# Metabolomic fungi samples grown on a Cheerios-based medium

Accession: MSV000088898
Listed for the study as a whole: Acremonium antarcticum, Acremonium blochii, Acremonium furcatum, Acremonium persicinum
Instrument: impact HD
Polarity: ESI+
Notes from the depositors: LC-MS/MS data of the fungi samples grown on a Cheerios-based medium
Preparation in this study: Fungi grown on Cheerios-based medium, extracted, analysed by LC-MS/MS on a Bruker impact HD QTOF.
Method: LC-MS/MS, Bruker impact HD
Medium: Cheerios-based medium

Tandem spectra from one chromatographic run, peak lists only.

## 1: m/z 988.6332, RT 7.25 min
mass_to_charge = [988.6332,986.6161,932.5720,933.5687]
rel_int = [100,11,2,1]

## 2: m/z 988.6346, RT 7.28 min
mass_to_charge = [988.6342,986.6185,932.5733,933.5771]
rel_int = [100,21,2,1]

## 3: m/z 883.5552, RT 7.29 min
mass_to_charge = [883.5557,881.5392,209.0752,123.0414,255.1178,881.6450,827.4968,253.1040,197.0771,351.1793,425.2168,165.0493,828.4985,267.1250]
rel_int = [100,10,3,3,3,2,2,2,2,2,2,2,1,1]

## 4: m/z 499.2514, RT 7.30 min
mass_to_charge = [123.0417,181.0827,137.0566,237.1097,295.1520,197.0787,195.0962,499.2517,251.1264,267.1190,121.0634,255.1205,309.1671,235.1338]
rel_int = [100,90,75,75,68,62,60,50,48,47,44,43,39,36]

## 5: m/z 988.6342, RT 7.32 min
mass_to_charge = [988.6354,986.6225,255.1209,137.0563,197.0801,311.1505,933.5715,123.0395,499.2500,397.1871,253.1394,195.0966,399.1989,932.5771]
rel_int = [100,23,2,2,2,2,1,1,1,1,1,1,1,1]

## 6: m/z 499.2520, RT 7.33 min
mass_to_charge = [123.0407,237.1102,209.0781,197.0776,193.0844,181.0844,255.1198,195.0982,295.1508,137.0564,179.0680,223.0933,497.2740,165.0521]
rel_int = [100,93,79,71,61,61,60,56,53,51,46,46,41,37]

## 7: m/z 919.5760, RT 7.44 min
mass_to_charge = [919.5759,863.5128,864.5202]
rel_int = [100,2,1]

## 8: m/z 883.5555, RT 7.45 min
mass_to_charge = [883.5553,827.4900,881.5378,209.0772,195.0995,197.0762,828.4913,181.0836,295.1530,123.0424,211.0912,253.1035,177.0885,459.2124]
rel_int = [100,3,2,2,1,1,1,1,1,1,1,1,1,1]

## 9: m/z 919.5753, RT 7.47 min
mass_to_charge = [919.5754,863.5137,864.5164]
rel_int = [100,3,1]

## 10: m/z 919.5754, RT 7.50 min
mass_to_charge = [919.5751,863.5120,864.5163,279.1556,123.0410]
rel_int = [100,2,1,1,1]

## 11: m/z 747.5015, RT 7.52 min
mass_to_charge = [747.5004,745.4882,123.0408,237.1097,255.1208,181.0829,137.0568,197.0764,691.4453,329.1577,369.1875,385.1823,387.2000,209.0772]
rel_int = [100,15,4,4,3,3,3,3,3,3,3,2,2,2]

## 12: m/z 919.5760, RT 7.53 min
mass_to_charge = [919.5760,863.5109,864.5172,266.1512,209.0774,255.1209,251.1261,181.0825,237.1099,137.0573,123.0401,239.1218,283.1172,211.0962]
rel_int = [100,3,1,1,1,1,1,1,1,1,1,1,1,1]

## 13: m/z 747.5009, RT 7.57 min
mass_to_charge = [747.5022,745.4871,137.0565,385.1815,691.4391,123.0403,237.1087,255.1205,329.1572,693.4540,209.0777,197.0771,221.1143,195.0999]
rel_int = [100,10,4,3,3,3,3,3,3,3,3,2,2,2]

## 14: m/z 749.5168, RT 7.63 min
mass_to_charge = [749.5164,747.5012,123.0407,693.4496,197.0787,137.0566,255.1196,387.1951,329.1552,181.0834,251.1234,385.1840,235.1260,407.2028]
rel_int = [100,19,4,3,3,2,2,2,2,2,2,2,2,2]

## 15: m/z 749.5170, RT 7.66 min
mass_to_charge = [749.5169,747.5005,123.0407,693.4578,197.0766,329.1533,181.0826,255.1191,237.1075,443.2262,311.1439,694.4592,137.0549,209.0787]
rel_int = [100,16,5,5,4,4,4,4,3,3,3,3,2,2]

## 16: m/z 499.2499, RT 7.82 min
mass_to_charge = [123.0404,181.0827,223.0936,137.0562,237.1106,255.1203,195.0974,209.0777,251.1246,183.0646,253.1383,197.0774,235.1286,267.1188]
rel_int = [100,95,68,55,51,50,48,47,45,42,42,38,36,35]

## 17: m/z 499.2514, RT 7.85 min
mass_to_charge = [181.0832,237.1098,223.0937,123.0415,195.0987,295.1487,209.0745,137.0561,197.0781,179.0664,267.1195,255.1202,251.1246,193.0822]
rel_int = [100,88,79,74,73,69,67,61,57,56,55,51,51,51]

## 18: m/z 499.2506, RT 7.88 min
mass_to_charge = [123.0404,181.0829,237.1085,137.0567,255.1222,195.0985,295.1505,193.0812,197.0788,223.0936,251.1250,179.1036,209.0773,183.0623]
rel_int = [100,88,68,60,60,58,54,51,48,40,39,35,35,34]

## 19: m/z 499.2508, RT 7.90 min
mass_to_charge = [123.0408,181.0836,255.1191,237.1095,195.0976,209.0774,137.0555,295.1498,251.1265,251.0879,267.1199,499.2538,179.0649,269.1324]
rel_int = [100,68,49,44,42,39,37,37,34,30,29,28,28,26]

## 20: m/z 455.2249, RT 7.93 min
mass_to_charge = [209.0783,123.0408,137.0566,237.1091,455.2281,181.0839,223.0966,193.0845,121.0606,267.1191,197.0770,453.2507,183.0614,195.0997]
rel_int = [100,81,78,51,50,50,46,40,37,36,33,33,33,29]

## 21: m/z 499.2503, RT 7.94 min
mass_to_charge = [123.0405,181.0833,237.1093,255.1197,179.0672,137.0567,209.0787,251.1249,309.1704,195.0990,253.1049,121.0624,295.1489,223.0929]
rel_int = [100,67,64,63,57,56,44,43,42,39,37,34,34,31]

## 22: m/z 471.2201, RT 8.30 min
mass_to_charge = [123.0411,209.0778,181.0838,195.0978,207.0995,223.0951,267.1167,255.1182,137.0562,197.0764,121.0605,281.1333,237.1093,339.1406]
rel_int = [100,91,59,52,41,40,39,35,35,34,30,30,28,28]

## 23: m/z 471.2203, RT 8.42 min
mass_to_charge = [209.0770,123.0406,181.0822,223.0940,267.1190,207.0984,179.0677,195.0986,121.0615,237.1097,137.0564,469.2450,255.1197,279.1210]
rel_int = [100,83,72,57,51,44,41,36,35,34,34,27,27,25]

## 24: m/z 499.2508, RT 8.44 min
mass_to_charge = [123.0406,181.0838,195.0992,237.1096,209.0769,193.0828,255.1193,253.1037,197.0778,137.0560,223.0949,179.0660,235.1288,183.0607]
rel_int = [100,69,67,62,60,58,49,48,46,45,45,43,36,36]

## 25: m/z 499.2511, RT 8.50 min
mass_to_charge = [123.0402,181.0823,237.1083,137.0566,255.1216,295.1515,121.0612,195.0969,223.0934,499.2502,267.1194,209.0740,253.1044,235.1294]
rel_int = [100,71,61,46,45,41,39,35,34,34,30,28,28,27]

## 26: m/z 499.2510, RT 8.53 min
mass_to_charge = [123.0404,253.1050,181.0839,237.1082,195.0987,137.0567,255.1199,209.0789,235.1298,179.0674,295.1521,223.0911,309.1640,197.0774]
rel_int = [100,78,72,67,65,59,58,54,52,46,46,46,39,39]

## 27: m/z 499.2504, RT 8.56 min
mass_to_charge = [123.0409,181.0833,195.0989,237.1088,137.0571,255.1201,209.0755,235.1296,497.2676,309.1683,193.0816,121.0625,223.0965,253.1049]
rel_int = [100,57,48,47,42,32,31,26,24,23,22,20,20,19]

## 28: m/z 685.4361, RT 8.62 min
mass_to_charge = [685.4359]
rel_int = [100]

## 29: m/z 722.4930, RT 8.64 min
mass_to_charge = [685.4366,686.4391,551.3294,495.2659,607.3915,663.4547,552.3337,496.2718,608.3947,439.2050,664.4589]
rel_int = [100,23,12,12,11,6,5,4,4,2,2]

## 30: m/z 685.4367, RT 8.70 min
mass_to_charge = [685.4373,123.0408,197.0766,255.1199,329.1573,137.0562,237.1098,209.0772,253.1061,195.0986,381.1893,295.1499,341.1529,397.1862]
rel_int = [100,26,25,22,21,16,16,16,14,13,13,12,12,11]

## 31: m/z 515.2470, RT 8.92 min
mass_to_charge = [123.0416,181.0835,195.0984,255.1203,209.0797,197.0771,251.1228,137.0565,223.0927,183.0620,221.1154,237.1107,253.1038,311.1468]
rel_int = [100,73,47,44,43,40,40,37,36,28,28,26,25,24]

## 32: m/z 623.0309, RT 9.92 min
mass_to_charge = [623.0314,540.0060,477.9848,558.0160,455.9856,415.9713,393.9687,475.9899,457.9907,541.0102,395.9670,353.9599,351.9588,333.9492]
rel_int = [100,78,26,17,17,15,13,12,9,8,7,7,6,6]

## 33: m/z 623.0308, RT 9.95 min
mass_to_charge = [623.0334,540.0072,558.0192,477.9897,475.9923,393.9657,331.9544,413.9769,455.9895,391.9742,457.9789,373.9709,415.9678,541.0039]
rel_int = [100,90,41,27,16,15,14,13,11,9,9,8,8,7]

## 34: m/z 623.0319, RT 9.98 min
mass_to_charge = [623.0314,540.0056,558.0186,477.9897,393.9700,331.9532,415.9702,476.0023,541.0057,291.9356,413.9823,289.9385,455.9868,351.9608]
rel_int = [100,72,25,22,13,12,11,11,10,9,9,7,7,5]
